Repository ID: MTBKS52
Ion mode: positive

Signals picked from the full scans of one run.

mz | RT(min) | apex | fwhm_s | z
465.232 | 13.61 | 1.4e2 | 15 | -
491.242 | 13.61 | 7.6e1 | 8 | -
311.246 | 13.62 | 3.6e2 | 22 | -
505.222 | 13.62 | 1.3e2 | 20 | 1
539.158 | 13.64 | 8.3e1 | 18 | -
447.225 | 13.67 | 1.2e2 | 21 | -
417.221 | 13.69 | 1.5e2 | 29 | -
337.261 | 13.72 | 1.0e2 | 10 | -
336.311 | 13.75 | 1.3e2 | 9 | -
524.337 | 13.80 | 2.2e2 | 6 | 1
617.383 | 14.00 | 1.0e2 | 5 | 1
600.374 | 14.00 | 9.9e1 | 4 | -
599.370 | 14.01 | 9.7e1 | 5 | -
263.231 | 14.08 | 8.6e1 | 4 | -
417.218 | 14.10 | 7.5e1 | 5 | 1
374.287 | 14.13 | 9.7e1 | 5 | -
279.220 | 14.15 | 6.7e2 | 5 | -
337.134 | 14.15 | 1.2e2 | 6 | -
335.139 | 14.16 | 2.7e2 | 5 | -
280.228 | 14.16 | 1.9e2 | 4 | 1
497.283 | 14.22 | 2.6e2 | 6 | 1
271.080 | 14.22 | 1.3e2 | 8 | 1
813.338 | 14.22 | 9.5e1 | 8 | -
733.393 | 14.22 | 2.3e3 | 7 | 1
742.448 | 14.22 | 2.6e2 | 4 | -
384.174 | 14.22 | 2.4e2 | 8 | 2
739.368 | 14.22 | 2.4e2 | 4 | 2
335.244 | 14.22 | 2.1e2 | 6 | -
531.368 | 14.23 | 1.4e3 | 8 | 1
711.415 | 14.23 | 8.8e2 | 7 | 1
549.379 | 14.23 | 6.7e2 | 7 | 1
728.441 | 14.23 | 3.4e2 | 8 | 1
756.472 | 14.23 | 2.6e2 | 5 | 1
385.174 | 14.23 | 1.2e2 | 9 | 2
707.343 | 14.23 | 9.5e1 | 4 | -
667.336 | 14.23 | 8.9e1 | 6 | -
693.410 | 14.24 | 1.4e2 | 7 | 1
271.182 | 14.27 | 1.0e2 | 7 | -
767.330 | 14.27 | 8.9e1 | 6 | 1
433.215 | 14.28 | 8.8e1 | 8 | -
263.229 | 14.29 | 1.8e2 | 5 | -
617.377 | 14.30 | 3.9e2 | 5 | 1
337.258 | 14.30 | 1.6e2 | 6 | 1
355.269 | 14.30 | 1.3e2 | 5 | -
672.380 | 14.30 | 1.1e2 | 5 | -
600.374 | 14.31 | 2.1e3 | 4 | 1
599.369 | 14.31 | 4.6e2 | 5 | -
633.370 | 14.31 | 3.8e2 | 5 | 1
583.377 | 14.31 | 2.2e2 | 3 | 1
616.369 | 14.31 | 2.1e2 | 6 | -
615.364 | 14.31 | 1.8e2 | 6 | -
673.375 | 14.31 | 8.2e1 | 4 | 1
383.241 | 14.32 | 8.4e1 | 5 | -
573.358 | 14.33 | 8.3e1 | 6 | -
506.228 | 14.49 | 1.3e2 | 11 | -
483.244 | 14.51 | 9.9e1 | 16 | -
447.224 | 14.53 | 8.5e2 | 27 | -
449.236 | 14.53 | 8.0e1 | 14 | -
541.158 | 14.54 | 1.4e2 | 14 | -
987.439 | 14.54 | 7.9e1 | 17 | 1
763.401 | 14.55 | 2.5e2 | 7 | 1
1021.377 | 14.55 | 7.8e1 | 11 | -
466.237 | 14.55 | 2.3e2 | 25 | -
270.088 | 14.55 | 1.5e2 | 27 | 2
540.158 | 14.55 | 7.8e1 | 25 | -
483.244 | 14.57 | 9.1e1 | 13 | -
539.157 | 14.58 | 2.4e2 | 30 | -
965.459 | 14.58 | 1.3e2 | 16 | -
467.242 | 14.58 | 9.3e1 | 13 | -
465.233 | 14.59 | 8.6e2 | 31 | -
311.247 | 14.59 | 2.6e2 | 23 | -
539.153 | 14.59 | 2.4e2 | 5 | -
967.468 | 14.59 | 7.7e1 | 6 | 1
448.230 | 14.60 | 2.3e2 | 28 | -
505.222 | 14.61 | 4.0e2 | 27 | 1
256.255 | 14.63 | 3.4e2 | 5 | 1
637.259 | 14.66 | 8.7e2 | 4 | 1
659.240 | 14.66 | 2.0e2 | 3 | 1
654.284 | 14.66 | 1.3e2 | 4 | -
737.318 | 14.66 | 1.3e2 | 3 | 1
682.315 | 14.66 | 1.2e2 | 2 | -
731.380 | 14.68 | 5.8e2 | 6 | 1
529.357 | 14.69 | 2.0e2 | 5 | 1
726.424 | 14.69 | 1.4e2 | 6 | -
541.163 | 14.75 | 1.3e2 | 7 | -
184.984 | 14.78 | 7.6e1 | 37 | -
313.261 | 14.81 | 2.8e2 | 24 | 1
505.222 | 14.82 | 2.1e2 | 10 | -
873.452 | 14.82 | 9.3e1 | 4 | 1
282.269 | 14.87 | 2.5e2 | 5 | 1
354.322 | 14.97 | 1.3e2 | 6 | -
376.300 | 14.98 | 1.5e2 | 7 | 1
337.154 | 14.99 | 3.4e2 | 5 | 1
338.155 | 14.99 | 8.1e1 | 3 | -
541.175 | 15.00 | 1.1e2 | 4 | -
829.439 | 15.00 | 9.7e1 | 5 | 1
263.228 | 15.00 | 7.5e1 | 5 | -
507.239 | 15.02 | 2.6e2 | 24 | -
541.168 | 15.04 | 1.0e2 | 3 | -
140.995 | 15.04 | 8.8e1 | 9 | -
140.999 | 15.06 | 9.4e1 | 6 | -
113.020 | 15.06 | 8.8e1 | 35 | -
243.881 | 15.07 | 7.7e1 | 13 | -
735.412 | 15.08 | 2.1e2 | 8 | -
308.284 | 15.09 | 1.3e2 | 4 | -
112.521 | 15.10 | 9.7e1 | 38 | -
111.525 | 15.11 | 1.5e2 | 40 | -
313.260 | 15.12 | 2.3e2 | 14 | 1
184.984 | 15.12 | 1.3e2 | 20 | -
541.168 | 15.14 | 7.6e1 | 13 | -
100.513 | 15.16 | 2.3e2 | 46 | -
111.020 | 15.17 | 8.1e2 | 59 | -
112.019 | 15.17 | 4.4e2 | 52 | -
140.997 | 15.18 | 8.9e1 | 24 | -
143.964 | 15.21 | 1.2e2 | 40 | -
182.966 | 15.21 | 8.4e1 | 8 | -
591.218 | 15.22 | 3.2e2 | 5 | 1
829.439 | 15.25 | 1.4e2 | 7 | 1
589.206 | 15.26 | 2.4e2 | 5 | 1
182.963 | 15.26 | 8.1e1 | 5 | -
139.991 | 15.27 | 2.0e2 | 51 | -
593.234 | 15.31 | 1.2e3 | 4 | 1
184.986 | 15.35 | 1.2e2 | 26 | -
141.983 | 15.35 | 1.2e2 | 4 | -
141.976 | 15.37 | 1.4e2 | 5 | -
334.296 | 15.42 | 1.1e2 | 4 | -
143.963 | 15.43 | 1.0e2 | 31 | -
141.975 | 15.47 | 1.3e2 | 6 | -
729.368 | 15.48 | 1.1e2 | 3 | -
566.524 | 15.48 | 7.6e1 | 6 | -
441.296 | 15.51 | 8.1e1 | 2 | -
538.497 | 15.56 | 8.0e1 | 9 | -
593.236 | 15.58 | 1.2e2 | 4 | 1
600.376 | 15.59 | 2.1e2 | 4 | 1
601.386 | 15.59 | 1.1e2 | 6 | -
599.368 | 15.60 | 1.5e2 | 5 | -
538.507 | 15.63 | 7.7e1 | 5 | -
571.358 | 15.68 | 1.9e2 | 3 | -
937.510 | 15.69 | 7.9e1 | 14 | 1
592.542 | 15.69 | 7.7e1 | 11 | -
365.253 | 15.75 | 8.1e1 | 6 | -
578.526 | 15.75 | 7.6e1 | 16 | -
604.542 | 15.76 | 8.0e1 | 6 | 1
397.191 | 15.78 | 1.5e2 | 4 | -
975.485 | 15.78 | 1.3e2 | 3 | 1
395.200 | 15.79 | 3.5e2 | 5 | 1
607.386 | 15.79 | 1.2e2 | 3 | 1
354.177 | 15.79 | 8.9e1 | 4 | -
594.554 | 15.80 | 7.6e1 | 12 | -
564.511 | 15.81 | 8.9e1 | 41 | -
550.501 | 15.81 | 8.0e1 | 10 | -
576.508 | 15.81 | 7.7e1 | 5 | -
580.539 | 15.82 | 8.9e1 | 22 | 1
580.548 | 15.85 | 9.1e1 | 9 | -
592.533 | 15.86 | 7.9e1 | 7 | -
578.525 | 15.86 | 1.0e2 | 8 | -
538.496 | 15.86 | 7.7e1 | 45 | -
711.408 | 15.87 | 1.9e2 | 4 | 1
380.189 | 15.89 | 1.4e2 | 3 | 1
737.435 | 15.89 | 1.4e2 | 4 | 1
813.449 | 15.90 | 3.4e2 | 5 | 1
339.168 | 15.90 | 7.9e1 | 3 | -
604.535 | 15.91 | 7.7e1 | 6 | -
552.513 | 15.92 | 8.2e1 | 6 | -
441.292 | 15.93 | 8.2e1 | 11 | -
592.539 | 15.94 | 8.5e1 | 5 | -
562.502 | 15.96 | 7.5e1 | 8 | -
285.288 | 15.97 | 2.2e2 | 5 | -
578.524 | 15.97 | 8.5e1 | 9 | -
600.379 | 15.98 | 2.0e2 | 4 | 1
599.368 | 15.99 | 1.8e2 | 4 | -
617.379 | 16.00 | 1.4e2 | 3 | -
552.512 | 16.00 | 8.7e1 | 20 | -
665.337 | 16.01 | 1.8e2 | 5 | -
250.172 | 16.01 | 9.0e1 | 4 | -
367.266 | 16.02 | 4.3e2 | 3 | 1
619.570 | 16.02 | 1.5e2 | 5 | -
349.260 | 16.02 | 9.1e1 | 3 | -
310.274 | 16.03 | 2.2e3 | 2 | -
311.294 | 16.03 | 1.3e3 | 3 | 1
293.273 | 16.03 | 2.4e2 | 5 | 1
620.570 | 16.03 | 1.1e2 | 31 | -
310.812 | 16.03 | 9.2e1 | 2 | -
592.538 | 16.03 | 9.1e1 | 36 | -
222.143 | 16.04 | 1.2e2 | 4 | -
580.548 | 16.06 | 8.2e1 | 3 | -
606.552 | 16.08 | 8.3e1 | 10 | -
578.526 | 16.10 | 8.0e1 | 24 | -
622.579 | 16.14 | 7.6e1 | 6 | -
566.522 | 16.15 | 9.1e1 | 3 | -
594.556 | 16.15 | 8.3e1 | 19 | -
338.321 | 16.17 | 8.6e1 | 4 | -
337.313 | 16.18 | 4.5e2 | 3 | -
319.284 | 16.18 | 3.5e2 | 3 | -
290.198 | 16.18 | 1.1e2 | 4 | -
566.528 | 16.18 | 8.2e1 | 12 | -
604.545 | 16.22 | 7.6e1 | 4 | -
580.541 | 16.29 | 9.5e1 | 30 | -
594.554 | 16.41 | 8.3e1 | 15 | -
610.142 | 16.42 | 3.8e2 | 10 | 1
611.143 | 16.43 | 2.4e2 | 11 | -
624.157 | 16.43 | 1.1e2 | 10 | -
613.138 | 16.45 | 8.6e1 | 10 | -
608.564 | 16.46 | 8.1e1 | 6 | -
813.450 | 16.48 | 1.1e2 | 5 | -
814.463 | 16.48 | 7.9e1 | 4 | -
324.313 | 16.52 | 2.2e2 | 4 | -
101.076 | 16.60 | 1.4e2 | 65 | -
413.241 | 16.65 | 1.4e3 | 4 | 1
803.475 | 16.65 | 3.5e2 | 4 | -
149.026 | 16.65 | 1.6e2 | 4 | 1
391.264 | 16.66 | 5.3e2 | 3 | 1
803.484 | 16.66 | 3.4e2 | 4 | 1
393.278 | 16.68 | 3.1e2 | 4 | 1
592.541 | 16.70 | 8.0e1 | 5 | -
580.545 | 16.78 | 8.8e1 | 6 | -
536.129 | 16.79 | 1.1e3 | 5 | 1
542.084 | 16.79 | 2.6e2 | 6 | -
543.080 | 16.79 | 1.9e2 | 5 | 1
541.089 | 16.79 | 4.8e2 | 5 | -
543.085 | 16.79 | 2.0e2 | 6 | 1
594.551 | 16.82 | 8.8e1 | 26 | -
620.571 | 16.88 | 7.6e1 | 15 | -
592.538 | 16.94 | 7.6e1 | 11 | -
957.478 | 16.96 | 1.3e2 | 5 | 1
339.869 | 16.99 | 6.6e2 | 3 | -
340.256 | 16.99 | 3.0e2 | 2 | -
341.661 | 16.99 | 1.2e2 | 3 | 1
675.623 | 17.00 | 4.9e3 | 3 | 1
338.285 | 17.00 | 2.7e3 | 3 | -
338.859 | 17.00 | 1.8e3 | 4 | -
340.013 | 17.00 | 9.7e2 | 3 | -
339.119 | 17.00 | 8.2e2 | 3 | -
321.298 | 17.00 | 8.2e2 | 3 | 1
340.765 | 17.00 | 7.3e2 | 3 | -
406.304 | 17.00 | 6.3e2 | 4 | 1
339.636 | 17.00 | 5.3e2 | 3 | -
341.284 | 17.00 | 3.6e2 | 3 | -
340.910 | 17.00 | 3.4e2 | 3 | -
341.143 | 17.00 | 3.2e2 | 3 | -
340.152 | 17.00 | 3.0e2 | 2 | -
339.779 | 17.00 | 2.2e2 | 3 | -
697.606 | 17.00 | 2.0e2 | 4 | 1
339.499 | 17.00 | 1.9e2 | 5 | -
360.308 | 17.00 | 1.7e2 | 4 | 1
340.521 | 17.00 | 1.6e2 | 3 | -
341.519 | 17.00 | 1.2e2 | 4 | -
374.283 | 17.00 | 1.1e2 | 4 | -
266.163 | 17.01 | 2.3e2 | 6 | 1
228.190 | 17.01 | 2.1e2 | 5 | -
954.529 | 17.01 | 1.5e2 | 7 | 1
340.647 | 17.01 | 1.1e2 | 5 | -
303.294 | 17.01 | 1.0e2 | 3 | -
341.890 | 17.01 | 8.6e1 | 5 | -
613.445 | 17.01 | 8.5e1 | 5 | -
284.176 | 17.01 | 7.8e1 | 5 | -
959.489 | 17.01 | 8.9e2 | 8 | 1
954.539 | 17.01 | 1.8e2 | 5 | 1
313.320 | 17.01 | 1.1e2 | 4 | -
376.304 | 17.01 | 7.7e1 | 4 | -
312.312 | 17.02 | 5.0e2 | 4 | -
250.169 | 17.02 | 4.6e2 | 6 | 1
933.443 | 17.06 | 1.2e2 | 7 | 1
648.598 | 17.06 | 8.0e1 | 15 | -
419.291 | 17.08 | 1.5e2 | 6 | -
442.283 | 17.09 | 9.6e1 | 11 | -
604.534 | 17.10 | 7.7e1 | 8 | -
685.387 | 17.12 | 4.3e2 | 6 | 1
750.465 | 17.12 | 3.2e2 | 6 | 1
763.461 | 17.12 | 1.8e2 | 6 | -
708.459 | 17.12 | 1.4e2 | 4 | -
663.414 | 17.12 | 1.3e2 | 5 | 1
618.549 | 17.12 | 8.7e1 | 13 | -
764.475 | 17.12 | 2.5e2 | 7 | 1
663.404 | 17.12 | 1.3e2 | 6 | -
564.506 | 17.14 | 7.6e1 | 6 | -
580.538 | 17.15 | 9.3e1 | 14 | -
578.520 | 17.15 | 8.0e1 | 5 | 1
578.527 | 17.17 | 8.9e1 | 45 | -
441.274 | 17.18 | 3.0e2 | 16 | -
594.558 | 17.19 | 1.1e2 | 7 | -
622.580 | 17.19 | 1.0e2 | 39 | -
590.521 | 17.19 | 8.6e1 | 18 | -
608.573 | 17.20 | 1.1e2 | 9 | -
582.551 | 17.20 | 8.6e1 | 22 | -
552.510 | 17.20 | 7.8e1 | 10 | 1
634.580 | 17.21 | 1.0e2 | 26 | -
592.538 | 17.22 | 1.0e2 | 35 | -
568.538 | 17.23 | 7.5e1 | 5 | -
596.566 | 17.24 | 8.0e1 | 7 | -
632.565 | 17.25 | 8.7e1 | 16 | -
338.328 | 17.26 | 1.3e2 | 14 | -
620.568 | 17.26 | 1.0e2 | 25 | -
604.537 | 17.26 | 7.9e1 | 20 | -
662.603 | 17.27 | 7.9e1 | 30 | -
616.523 | 17.28 | 7.7e1 | 4 | -
650.605 | 17.29 | 9.5e1 | 11 | -
421.308 | 17.30 | 9.0e1 | 10 | -
265.957 | 17.31 | 8.1e1 | 5 | -
621.391 | 17.32 | 4.0e2 | 16 | 1
648.591 | 17.33 | 8.6e1 | 12 | -
608.564 | 17.34 | 1.0e2 | 23 | -
580.536 | 17.34 | 9.4e1 | 7 | -
610.575 | 17.34 | 9.0e1 | 13 | -
578.519 | 17.39 | 8.2e1 | 5 | -
594.552 | 17.39 | 1.0e2 | 21 | -
352.340 | 17.39 | 7.9e1 | 3 | -
632.568 | 17.40 | 8.4e1 | 15 | -
566.526 | 17.41 | 9.0e1 | 28 | -
610.583 | 17.42 | 8.3e1 | 5 | -
797.455 | 17.44 | 3.2e3 | 3 | 1
821.476 | 17.44 | 3.6e2 | 5 | 1
792.501 | 17.44 | 3.3e2 | 2 | -
865.436 | 17.44 | 2.4e2 | 3 | 1
691.353 | 17.44 | 1.9e2 | 3 | 1
793.493 | 17.44 | 1.8e2 | 4 | -
866.452 | 17.44 | 1.2e2 | 3 | -
1021.556 | 17.44 | 1.1e2 | 5 | -
771.407 | 17.45 | 3.2e2 | 3 | -
731.380 | 17.45 | 2.4e2 | 3 | 1
753.347 | 17.45 | 1.1e2 | 3 | 1
596.563 | 17.46 | 8.7e1 | 5 | -
578.519 | 17.47 | 8.5e1 | 5 | -
634.572 | 17.47 | 8.0e1 | 4 | 1
606.553 | 17.48 | 1.0e2 | 14 | 1
590.527 | 17.49 | 8.3e1 | 4 | -
580.541 | 17.50 | 8.5e1 | 13 | -
590.517 | 17.50 | 7.8e1 | 14 | -
646.579 | 17.50 | 7.7e1 | 21 | -
604.541 | 17.51 | 8.1e1 | 8 | -
550.493 | 17.51 | 7.6e1 | 16 | 1
620.566 | 17.53 | 9.4e1 | 10 | -
634.579 | 17.53 | 9.1e1 | 18 | -
618.554 | 17.54 | 8.3e1 | 38 | -
648.592 | 17.54 | 8.0e1 | 22 | -
608.567 | 17.55 | 1.1e2 | 15 | -
265.954 | 17.55 | 9.1e1 | 17 | -
662.611 | 17.56 | 8.0e1 | 5 | -
604.534 | 17.56 | 7.9e1 | 16 | -
610.577 | 17.56 | 7.7e1 | 14 | -
606.544 | 17.57 | 8.7e1 | 4 | -
467.072 | 17.61 | 1.0e3 | 3 | 1
103.962 | 17.61 | 8.6e1 | 7 | -
634.832 | 17.67 | 1.7e2 | 11 | -
770.792 | 17.67 | 1.6e2 | 11 | -
838.775 | 17.68 | 1.4e2 | 7 | -
906.747 | 17.68 | 1.3e2 | 9 | -
622.571 | 17.68 | 7.7e1 | 8 | -
702.814 | 17.69 | 1.7e2 | 11 | -
566.850 | 17.69 | 1.7e2 | 11 | -
906.759 | 17.69 | 1.1e2 | 5 | -
226.947 | 17.70 | 3.3e2 | 12 | -
498.872 | 17.70 | 1.5e2 | 11 | 1
974.728 | 17.70 | 9.1e1 | 9 | -
430.891 | 17.72 | 2.6e2 | 12 | -
362.909 | 17.73 | 1.5e2 | 13 | -
265.955 | 17.75 | 1.1e2 | 13 | -
608.570 | 17.75 | 9.0e1 | 5 | -
566.522 | 17.76 | 8.0e1 | 7 | -
622.585 | 17.77 | 8.5e1 | 3 | -
606.554 | 17.78 | 8.6e1 | 6 | -
490.784 | 17.81 | 6.1e2 | 3 | -
486.793 | 17.81 | 2.9e2 | 3 | -
494.780 | 17.81 | 2.2e2 | 2 | -
488.785 | 17.81 | 1.5e2 | 2 | -
487.788 | 17.81 | 1.2e2 | 3 | -
149.955 | 17.82 | 2.8e2 | 2 | -
151.953 | 17.82 | 1.7e2 | 2 | -
182.967 | 17.83 | 2.7e2 | 4 | -
115.969 | 17.83 | 1.2e2 | 3 | -
102.037 | 17.83 | 7.7e1 | 3 | -
223.984 | 17.83 | 1.3e2 | 4 | 1
270.878 | 17.83 | 9.7e1 | 4 | -
111.984 | 17.85 | 8.7e1 | 3 | -
213.886 | 17.88 | 1.0e2 | 7 | -
254.907 | 17.88 | 7.7e1 | 4 | -
241.876 | 17.89 | 5.0e2 | 6 | 1
282.902 | 17.89 | 1.3e2 | 6 | -
131.934 | 17.89 | 7.6e1 | 3 | -
158.961 | 17.94 | 4.3e2 | 19 | -
130.969 | 17.94 | 2.6e2 | 20 | -
110.022 | 17.94 | 2.0e2 | 16 | -
182.980 | 17.94 | 1.9e2 | 5 | -
128.955 | 17.94 | 1.9e2 | 18 | -
154.990 | 17.96 | 1.7e2 | 13 | -
111.984 | 17.96 | 1.1e2 | 6 | -
182.983 | 17.98 | 1.6e2 | 15 | -
234.943 | 18.00 | 8.9e1 | 10 | -
114.971 | 18.05 | 7.9e1 | 25 | -
193.920 | 18.05 | 7.9e1 | 22 | -
113.965 | 18.08 | 5.7e2 | 30 | -
111.976 | 18.08 | 8.4e1 | 12 | -
258.880 | 18.10 | 1.2e2 | 21 | -
287.881 | 18.11 | 8.1e1 | 15 | -
246.858 | 18.14 | 1.2e2 | 10 | -
141.958 | 18.17 | 6.0e2 | 53 | 1
246.857 | 18.19 | 1.4e2 | 11 | -
258.878 | 18.38 | 7.7e1 | 10 | -
158.965 | 19.06 | 7.6e1 | 7 | -
